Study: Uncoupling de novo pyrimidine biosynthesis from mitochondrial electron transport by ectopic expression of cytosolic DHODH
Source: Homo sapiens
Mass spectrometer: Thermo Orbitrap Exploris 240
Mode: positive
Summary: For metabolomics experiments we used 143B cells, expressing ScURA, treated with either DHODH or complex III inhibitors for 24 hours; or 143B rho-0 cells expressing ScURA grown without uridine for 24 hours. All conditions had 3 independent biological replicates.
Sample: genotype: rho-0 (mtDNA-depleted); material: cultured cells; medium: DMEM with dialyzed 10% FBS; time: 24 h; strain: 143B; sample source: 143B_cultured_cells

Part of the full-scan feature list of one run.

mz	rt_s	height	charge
212.095	593	7.6e6	-
212.095	597	8.3e6	-
194.085	597	1.2e6	-
444.032	601	1.6e6	1
714.643	601	1.1e6	-
714.727	601	1.1e6	-
104.071	602	1.5e6	-
714.810	602	1.1e6	-
74.096	604	3.6e6	-
171.113	615	1.6e6	-
212.095	617	8.0e6	-
100.076	617	2.5e6	-
104.071	617	1.4e6	-
306.093	619	5.5e6	1
328.075	619	2.7e6	1
194.085	619	1.3e6	-
351.151	619	1.1e6	1
100.076	624	2.4e6	-
194.085	634	1.1e6	-
194.085	638	1.2e6	-
523.998	639	2.4e6	1
74.096	647	4.8e6	-
100.076	651	2.3e6	-
171.113	655	1.4e6	-
176.971	659	1.1e6	-
74.096	660	4.0e6	-
137.071	660	2.7e6	-
100.076	661	2.2e6	-
171.113	662	1.5e6	-
198.953	666	1.1e6	-
74.096	668	5.2e6	-
246.181	668	1.3e6	1
137.071	669	2.0e7	1
137.071	672	2.2e7	1
100.076	673	2.5e6	-
137.071	674	2.4e7	1
198.953	677	1.3e6	-
176.971	679	2.5e6	-
100.076	684	2.5e6	-
74.096	685	4.9e6	-
176.971	685	2.7e6	-
147.113	685	2.5e6	1
104.071	686	1.3e6	-
194.085	687	1.5e6	-
171.113	688	1.5e6	-
198.953	689	1.3e6	-
74.096	690	4.9e6	-
176.971	691	3.2e6	-
74.096	692	5.2e6	-
171.113	693	1.4e6	-
198.953	698	1.5e6	-
74.096	699	4.8e6	-
175.119	699	1.1e6	-
74.096	701	4.7e6	-
156.077	702	1.3e6	-
175.119	704	5.1e6	-
176.971	707	4.1e6	-
175.119	708	9.8e6	1
100.076	711	2.5e6	-
74.096	712	5.9e6	-
171.113	712	1.6e6	-
194.085	715	1.4e6	-
74.096	722	5.1e6	-
176.971	722	4.6e6	-
198.953	722	1.6e6	-
156.077	723	1.8e6	-
198.953	727	1.7e6	-
171.113	728	1.4e6	-
194.085	728	1.4e6	-
100.076	731	2.6e6	-
100.076	736	2.7e6	-
198.953	740	1.6e6	1
176.971	743	5.5e6	-
171.113	743	1.4e6	-
194.085	744	1.4e6	-
176.971	750	5.6e6	-
74.096	750	4.9e6	-
100.076	751	2.6e6	-
104.071	751	1.1e6	-
176.971	763	5.8e6	-
198.953	763	1.7e6	-
171.113	766	1.4e6	-
74.096	770	5.1e6	-
176.971	773	6.0e6	-
276.196	776	2.2e6	-
171.113	776	1.7e6	-
176.971	779	6.2e6	-
194.085	781	1.5e6	-
100.076	781	2.6e6	-
74.096	787	4.9e6	-
198.953	787	1.7e6	-
171.113	787	1.4e6	-
74.096	790	4.7e6	-
194.085	792	1.5e6	-
352.935	793	5.0e6	1
74.096	793	4.8e6	-
176.971	795	6.5e6	-
100.076	795	2.6e6	-
100.076	797	2.8e6	-
74.096	801	5.0e6	-
100.076	802	2.8e6	-
176.971	804	6.6e6	-
198.953	804	1.8e6	1
74.096	811	4.6e6	-
212.095	811	1.0e7	1
176.971	811	6.7e6	-
528.899	811	1.1e6	-
100.076	812	2.7e6	-
198.953	813	1.9e6	-
100.076	816	2.7e6	-
194.085	817	1.6e6	-
171.113	817	1.5e6	-
550.881	817	1.1e6	-
176.971	818	6.8e6	-
74.096	823	4.1e6	-
100.076	823	2.6e6	-
176.971	826	6.8e6	-
198.953	827	2.0e6	-
171.113	827	1.5e6	-
194.085	827	1.5e6	-
100.076	832	2.7e6	-
74.096	833	4.4e6	-
176.971	834	6.7e6	-
171.113	838	1.5e6	-
74.096	839	4.4e6	-
74.096	841	4.2e6	-
374.917	841	1.9e6	1
194.085	841	1.6e6	-
220.935	842	1.1e6	-
74.096	844	4.4e6	-
100.076	849	2.7e6	-
198.953	850	2.5e6	-
220.935	850	2.0e6	-
396.899	851	1.4e6	1
100.076	853	2.7e6	-
418.881	853	1.2e6	1
220.935	854	2.5e6	-
242.917	855	2.0e6	-
128.954	855	1.7e6	-
264.899	856	1.6e6	-
62.982	858	1.9e6	-
146.165	860	2.3e6	-
128.953	864	6.2e7	-
128.953	867	8.6e7	-
128.953	870	1.2e8	-
62.982	871	2.0e7	-
720.775	871	1.3e6	-
632.848	872	4.8e6	-
235.921	872	2.5e6	-
884.794	872	1.5e6	-
129.957	872	1.4e6	-
760.794	872	1.1e6	1
168.946	873	4.5e7	-
446.846	873	2.0e7	1
318.900	873	1.7e7	1
486.839	873	9.9e6	1
486.865	873	8.4e6	1
252.928	873	7.1e6	1
464.883	873	5.3e6	1
654.830	873	5.3e6	-
526.883	873	5.3e6	1
530.829	873	5.2e6	1
296.918	873	4.5e6	-
548.865	873	4.4e6	1
676.812	873	4.1e6	-
614.811	873	4.0e6	1
716.830	873	3.8e6	1
380.900	873	3.4e6	-
800.812	873	2.9e6	1
738.812	873	2.8e6	1
698.793	873	2.5e6	-
398.885	873	2.2e6	1
694.848	873	1.9e6	1
685.830	873	1.7e6	1
811.803	873	1.2e6	1
234.918	874	1.1e8	1
274.910	874	8.9e7	1
340.882	874	4.6e7	1
380.875	874	2.6e7	1
424.864	874	1.5e7	1
552.811	874	8.5e6	1
570.847	874	6.8e6	1
358.893	874	6.8e6	-
508.847	874	6.3e6	1
314.903	874	3.9e6	1
658.775	874	2.7e6	1
822.794	874	1.9e6	1
769.812	874	1.3e6	1
696.821	874	1.2e6	1
782.776	874	1.1e6	1
128.953	875	1.3e8	-
402.882	875	1.3e7	-
208.938	875	7.9e6	-
592.829	875	5.3e6	1
636.793	875	3.2e6	1
592.804	875	2.9e6	1
420.867	875	2.0e6	1
610.866	875	1.6e6	1
354.895	875	1.5e6	-
612.838	875	1.3e6	1
